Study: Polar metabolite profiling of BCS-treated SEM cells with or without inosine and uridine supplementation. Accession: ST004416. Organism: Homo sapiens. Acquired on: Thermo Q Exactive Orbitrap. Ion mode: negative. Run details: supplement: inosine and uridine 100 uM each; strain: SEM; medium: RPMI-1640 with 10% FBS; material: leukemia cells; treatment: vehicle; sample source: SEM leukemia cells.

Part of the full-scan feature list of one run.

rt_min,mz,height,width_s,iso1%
2.99,292.964,1.1e7,31,-
2.99,365.975,4.9e6,17,-
2.99,382.947,3.5e6,29,-
3.01,122.992,2.1e7,9,-
3.03,126.970,1.2e7,14,-
3.03,139.991,5.4e6,5,-
3.03,136.005,2.2e6,32,-
3.05,154.964,3.0e7,43,8
3.05,123.010,2.7e6,36,-
3.05,492.932,2.2e6,24,-
3.05,818.971,1.9e6,11,43
3.07,822.913,6.4e6,29,-
3.08,184.962,6.9e7,40,7
3.08,228.951,1.4e7,38,-
3.08,142.964,3.4e6,34,-
3.10,139.991,1.3e7,6,-
3.10,153.994,1.1e7,9,-
3.12,94.996,2.4e6,9,-
3.12,394.756,1.8e6,11,-
3.14,155.994,5.2e6,10,-
3.14,258.977,3.5e6,7,-
3.18,126.970,1.4e7,30,7
3.18,153.994,1.2e7,6,-
3.18,87.996,1.9e6,16,-
3.20,156.960,4.0e6,26,-
3.20,410.960,3.7e6,24,-
3.20,106.997,3.1e6,14,-
3.22,140.983,1.2e7,11,-
3.22,394.761,2.8e6,8,-
3.24,289.954,3.0e6,30,-
3.26,307.002,2.1e6,17,-
3.28,823.915,2.2e6,40,-
3.30,154.986,1.1e7,23,-
3.31,94.996,5.0e6,16,-
3.33,140.983,1.7e7,9,-
3.33,258.004,4.3e6,10,-
3.33,257.955,3.7e6,6,-
3.33,395.173,3.3e6,20,-
3.33,258.011,2.8e6,10,-
3.33,155.977,2.3e6,26,-
3.33,394.915,2.0e6,6,-
3.35,262.983,3.2e6,18,-
3.37,151.982,7.4e6,26,-
3.37,87.996,3.4e6,16,-
3.37,138.969,2.7e6,10,-
3.39,168.985,1.0e7,116,-
3.39,257.868,4.7e6,9,-
3.39,258.008,4.6e6,21,-
3.39,261.973,4.2e6,20,-
3.39,395.015,2.1e6,8,-
3.39,257.934,1.8e6,20,-
3.41,106.997,4.1e6,11,-
3.43,140.983,1.7e7,5,-
3.43,394.753,3.6e6,13,-
3.43,258.024,2.1e6,11,-
3.43,177.003,1.9e6,8,-
3.45,129.021,4.8e6,14,-
3.47,153.994,1.4e7,21,-
3.47,155.994,8.9e6,20,-
3.47,94.996,5.3e6,7,-
3.49,812.923,5.2e6,5,-
3.49,307.004,3.2e6,10,-
3.49,394.762,2.7e6,15,-
3.51,124.995,1.2e7,115,-
3.51,394.930,4.5e6,32,-
3.51,152.985,3.4e6,23,-
3.51,257.955,3.2e6,7,-
3.54,110.992,5.6e7,41,-
3.54,175.983,2.6e6,36,-
3.56,229.959,6.3e6,109,-
3.56,88.107,2.0e6,31,-
3.56,262.977,1.9e6,14,-
3.56,197.007,1.9e6,31,-
3.58,87.997,4.5e6,13,-
3.58,154.996,2.5e6,101,-
3.58,176.019,1.8e6,22,-
3.60,112.988,4.0e6,85,-
3.60,138.993,3.1e6,33,-
3.60,198.015,2.3e6,8,-
3.62,258.024,1.9e6,15,-
3.62,140.994,1.8e6,9,-
3.62,218.991,1.8e6,10,-
3.64,122.992,6.0e7,17,-
3.64,135.987,7.9e6,44,-
3.66,189.993,3.7e6,28,-
3.66,229.016,3.1e6,29,-
3.66,200.984,1.8e6,25,-
3.68,87.885,1.7e7,28,-
3.68,172.024,1.1e7,102,-
3.68,88.106,2.1e6,18,-
3.68,273.969,2.0e6,29,-
3.70,106.997,5.1e6,17,-
3.70,395.007,3.4e6,11,-
3.70,140.991,2.7e6,20,-
3.70,241.974,2.3e6,48,-
3.70,170.992,1.8e6,8,-
3.72,260.987,2.9e7,108,-
3.72,235.978,2.7e6,86,-
3.74,164.990,4.9e6,22,-
3.77,184.023,3.6e6,58,-
3.77,138.981,3.0e6,30,-
3.77,257.936,1.9e6,9,-
3.79,257.959,5.0e6,21,-
3.79,258.999,3.2e6,61,-
3.79,394.923,3.0e6,8,-
3.79,164.019,2.4e6,43,-
3.79,126.987,1.9e6,20,-
3.81,261.974,4.9e6,20,-
3.83,110.992,5.7e7,15,-
3.85,141.986,2.4e6,58,-
3.87,217.987,1.1e7,107,-
3.87,257.954,4.5e6,21,-
3.87,258.012,3.0e6,20,-
3.87,394.915,2.5e6,20,-
3.89,94.996,4.9e6,26,-
3.89,151.995,2.0e6,36,-
3.89,202.014,1.8e6,29,-
3.89,261.989,1.7e6,10,-
3.91,273.976,6.7e7,109,-
3.91,305.970,6.7e6,54,-
3.91,171.016,6.7e6,75,-
3.91,226.009,6.3e6,90,-
3.91,175.011,5.8e6,102,-
3.91,214.988,4.0e6,12,-
3.91,197.481,3.8e6,49,-
3.91,176.985,3.0e6,26,-
3.91,153.990,2.9e6,29,-
3.91,207.983,2.4e6,72,-
3.91,88.106,2.3e6,20,-
3.93,257.981,3.3e9,109,14
3.93,138.987,4.6e8,109,7
3.93,229.987,3.1e8,107,-
3.93,152.990,2.5e8,114,7
3.93,275.979,6.8e7,109,-
3.93,122.992,6.0e7,10,9
3.93,200.018,2.9e7,106,-
3.93,231.983,2.7e7,108,-
3.93,151.982,9.1e6,46,-
3.93,233.977,2.9e6,58,-
3.95,228.997,3.6e6,14,-
3.97,87.885,2.1e7,18,-
3.97,257.970,2.0e7,102,-
3.97,205.983,2.1e6,33,-
3.99,215.995,7.3e6,104,-
3.99,121.001,2.7e6,16,-
4.00,139.991,2.7e7,13,-
4.00,155.994,1.2e7,41,-
4.00,394.762,4.4e6,36,-
4.02,379.006,5.9e6,10,-
4.02,94.996,5.0e6,8,-
4.04,261.996,6.0e6,85,-
4.06,199.011,2.0e7,108,18
4.06,106.997,5.5e6,10,-
4.06,197.978,3.9e6,64,-
4.06,108.004,2.1e6,41,-
4.08,169.993,1.4e8,110,-
4.08,351.979,2.4e7,107,-
4.08,140.983,2.3e7,58,-
4.08,213.992,2.1e7,102,15
4.08,203.995,1.1e7,98,-
4.08,274.980,1.0e7,102,-
4.08,199.983,8.8e6,106,-
4.08,87.884,7.7e6,28,-
4.08,256.974,6.7e6,98,-
4.08,205.975,3.2e6,77,-
4.10,259.984,3.2e8,110,-
4.10,197.987,1.5e8,113,-
4.10,260.980,3.9e7,107,-
4.10,205.987,2.1e7,107,14
4.10,257.993,1.9e7,99,-
4.10,228.013,1.5e7,108,-
4.10,124.988,4.1e6,70,-
4.10,138.981,3.2e6,10,-
4.12,258.090,8.6e6,33,-
4.12,201.002,5.9e6,97,-
4.12,422.996,5.2e6,14,-
4.12,234.985,2.8e6,58,-
4.14,257.873,9.0e6,72,-
4.14,258.015,2.0e6,7,-
4.14,138.944,1.7e6,25,-
4.16,257.876,5.0e6,15,-
4.16,176.985,2.2e6,33,-
4.16,257.933,2.2e6,8,-
4.18,231.990,3.0e7,107,15
4.18,261.980,2.9e7,107,-
4.18,309.984,7.3e6,87,-
4.18,394.751,5.0e6,12,-
4.18,94.996,4.6e6,6,-
4.18,168.047,2.8e6,15,-
4.18,148.995,2.2e6,22,-
4.18,309.993,1.7e6,18,-
4.20,138.021,2.8e7,107,-
4.20,152.985,3.2e6,48,-
4.20,257.938,2.8e6,20,-
4.22,260.992,3.8e7,86,-
4.22,196.980,3.2e7,106,-
4.22,174.985,2.2e7,100,-
4.22,154.986,1.2e7,56,-
4.22,139.987,4.2e6,82,-
4.22,153.990,3.3e6,16,-
4.23,122.992,5.9e7,32,-
4.23,308.990,8.4e6,95,-
4.23,135.987,7.3e6,69,-
4.23,257.959,5.2e6,7,-
4.25,110.992,5.7e7,26,-
4.25,94.996,6.3e6,6,-
4.25,259.970,5.3e6,106,-
4.25,167.989,1.9e6,25,-
4.27,257.955,4.5e6,8,-
4.27,138.993,3.7e6,40,-
4.27,260.969,3.6e6,37,-
4.27,243.985,3.0e6,52,-
4.27,189.980,2.4e6,49,-
4.29,198.015,1.8e6,8,-
4.31,306.967,6.3e6,35,-
4.31,277.995,4.2e6,28,-
4.31,173.008,2.5e6,64,-
4.33,350.975,1.6e8,112,-
4.33,233.982,2.0e7,109,-
4.33,204.979,8.4e6,110,-
4.33,106.997,6.1e6,14,-
4.33,88.107,3.4e6,32,-
4.33,82.996,2.9e6,53,-
4.33,155.977,2.1e6,26,-
4.33,201.997,2.0e6,60,-
4.35,308.981,5.3e7,104,-
4.35,230.990,3.9e7,107,-
4.35,242.982,2.1e7,107,-
4.35,245.982,1.3e7,102,-
4.35,307.002,4.2e6,28,-
4.35,140.991,2.6e6,17,-
4.37,258.977,6.4e6,12,-
4.37,398.956,6.2e6,63,-
4.37,232.986,4.8e6,83,-
4.39,87.885,2.6e7,22,-
4.39,201.993,6.4e6,90,-
4.39,201.022,4.8e6,78,-
4.39,310.977,1.9e6,21,-
4.43,111.996,5.0e6,77,-
4.43,88.107,3.3e6,14,-
4.43,353.974,2.9e6,36,-
4.43,173.027,1.9e6,18,-
4.43,170.992,1.7e6,9,-
4.45,394.986,1.4e7,94,-
4.45,258.000,8.9e6,109,-
4.45,395.000,8.1e6,86,-
4.45,162.003,5.9e6,101,-
4.45,154.998,2.9e6,69,-
4.45,241.974,2.1e6,49,-
4.46,232.974,2.8e7,109,-
4.46,227.005,2.1e7,105,-
4.46,395.175,6.3e6,72,-
4.46,94.996,5.4e6,7,-
4.46,258.027,2.0e6,22,-
4.48,395.168,4.5e6,52,-
4.48,212.018,2.8e6,98,-
4.50,257.995,2.1e7,109,12
4.50,394.992,1.8e7,97,18
4.50,154.986,1.1e7,12,-
4.50,244.973,1.0e7,104,-
4.50,257.868,6.2e6,9,-
4.50,258.004,5.6e6,32,-
4.50,395.007,4.5e6,7,-
4.50,123.988,4.0e6,15,-
4.52,139.991,2.7e7,9,-
4.52,352.971,1.7e7,102,-
4.52,258.088,6.2e6,14,-
4.54,306.985,5.9e8,102,13
4.54,134.008,3.8e6,22,-
4.54,88.107,3.7e6,22,-
4.56,153.998,2.8e8,101,8
4.56,397.963,4.0e7,92,-
4.56,87.885,3.1e7,8,-
4.56,394.944,1.8e7,59,-
4.56,394.930,7.3e6,75,-
4.56,394.756,7.2e6,24,-
4.56,395.181,5.1e6,9,-
4.56,352.981,3.5e6,61,-
4.56,188.985,3.2e6,53,-
4.56,108.004,2.4e6,9,-
4.58,276.988,3.2e7,72,-
4.58,87.883,9.6e6,6,-
4.58,261.974,5.7e6,63,-
4.58,154.964,5.4e6,28,-
4.58,394.762,4.6e6,15,-
4.58,278.983,3.4e6,45,-
4.58,178.988,2.4e6,23,-
4.60,122.992,5.5e7,21,-
4.60,193.008,1.2e7,108,-
4.60,154.986,1.1e7,10,-
4.60,170.996,1.1e7,101,-
4.60,151.982,1.0e7,40,-
4.60,177.980,4.7e6,94,-
4.60,259.963,2.3e6,29,-
4.60,257.934,2.1e6,6,-
4.60,155.977,2.1e6,12,-
4.60,261.990,1.9e6,9,-
4.62,277.975,8.5e6,100,-
4.62,107.992,8.3e6,113,-
4.62,258.977,7.3e6,13,-
4.62,257.959,5.1e6,28,-
4.62,138.981,3.4e6,25,-
4.62,202.014,1.9e6,29,-
4.64,171.989,9.4e6,107,-
4.64,225.997,4.2e6,81,-
4.64,394.923,4.2e6,20,-
4.64,175.983,2.7e6,33,-
4.64,233.977,2.0e6,25,-
4.64,164.019,1.9e6,20,-
4.66,185.970,5.4e6,99,-
4.66,175.487,3.9e6,9,-
4.66,152.986,2.7e6,64,-
4.66,215.988,2.6e6,22,-
4.68,394.965,3.1e9,98,16
4.68,790.941,6.9e8,67,35
4.68,87.997,1.0e7,55,-
4.68,98.743,6.2e6,99,-
4.68,88.107,4.1e6,14,-
4.68,262.988,4.1e6,28,-
4.68,214.996,3.4e6,22,-
4.68,88.218,1.9e6,21,-
4.69,87.885,3.3e7,14,-
4.69,198.991,1.3e7,112,-
4.69,228.979,7.4e6,98,-
4.69,398.967,6.5e6,20,-
4.69,212.985,4.6e6,38,-
4.69,321.985,4.2e6,24,-
4.69,139.024,2.4e6,47,-
4.69,229.016,2.1e6,26,-
4.71,110.992,5.1e7,18,-
4.71,139.991,3.0e7,25,-
4.71,140.983,2.1e7,32,-
4.71,88.108,2.0e6,10,-
4.73,258.008,5.1e6,29,-
4.73,395.015,4.0e6,29,-
4.73,152.986,3.1e6,24,-
4.75,230.982,9.1e6,105,-
4.75,94.996,5.2e6,10,-
4.75,174.003,4.7e6,86,-
4.75,207.983,2.5e6,15,-
4.75,76.748,1.7e6,25,-
4.77,303.974,5.4e7,108,15
4.77,106.997,6.0e6,26,-
4.77,262.983,3.1e6,18,-
4.77,202.988,2.9e6,94,-
4.77,140.992,2.5e6,25,-
4.77,584.977,2.5e6,8,-
4.77,155.977,2.2e6,8,-
4.77,138.969,2.0e6,7,-
4.77,257.938,1.9e6,6,-
4.77,78.906,1.8e6,92,-
4.79,124.000,6.5e6,85,-
4.79,395.022,2.0e6,6,-
4.79,121.000,2.0e6,12,-
4.81,258.004,4.9e6,15,-
4.81,257.955,4.0e6,14,-
4.81,234.970,3.5e6,49,-
4.81,258.998,2.4e6,10,-
4.81,201.997,1.9e6,9,-
4.81,139.031,1.7e6,10,-
4.83,154.986,1.0e7,20,-
4.83,301.011,6.0e6,101,-
4.85,216.979,9.3e6,104,-
4.87,395.181,2.0e6,10,-
4.91,138.993,2.8e6,20,-
4.92,130.089,2.3e6,25,-
4.92,395.007,2.0e6,37,-
4.92,147.031,1.9e6,13,-
4.96,151.982,4.3e6,32,-
4.98,257.869,3.5e6,10,-
5.04,139.991,1.3e7,18,-
5.04,134.008,1.8e6,10,-
5.04,258.008,1.7e6,13,-
5.10,140.983,7.4e6,21,-
5.12,154.964,2.4e6,5,-
5.12,395.168,1.9e6,6,-
5.12,395.015,1.7e6,23,-
5.14,87.997,3.1e6,28,-
5.14,306.967,2.0e6,30,-
5.19,181.993,3.2e6,43,-
5.19,258.093,2.8e6,7,-
5.19,257.872,2.4e6,13,-
5.19,154.964,2.3e6,22,-
5.19,395.177,2.2e6,9,-
5.19,138.003,2.1e6,46,-
5.29,594.978,4.0e6,46,-
5.33,394.757,1.9e6,16,-
5.41,395.177,2.0e6,17,-
5.46,89.024,5.3e6,66,-
5.48,87.885,5.0e6,10,-
5.48,143.000,3.1e6,6,-
5.50,177.041,3.2e6,21,-
5.62,143.000,9.4e6,8,-
5.62,153.994,1.9e6,25,-
5.64,111.010,6.8e6,25,-
5.64,347.026,2.0e6,20,-
5.66,145.015,2.5e6,14,-
5.69,129.021,2.4e7,21,-
5.69,147.031,3.8e6,24,-
5.69,85.029,3.1e6,20,-
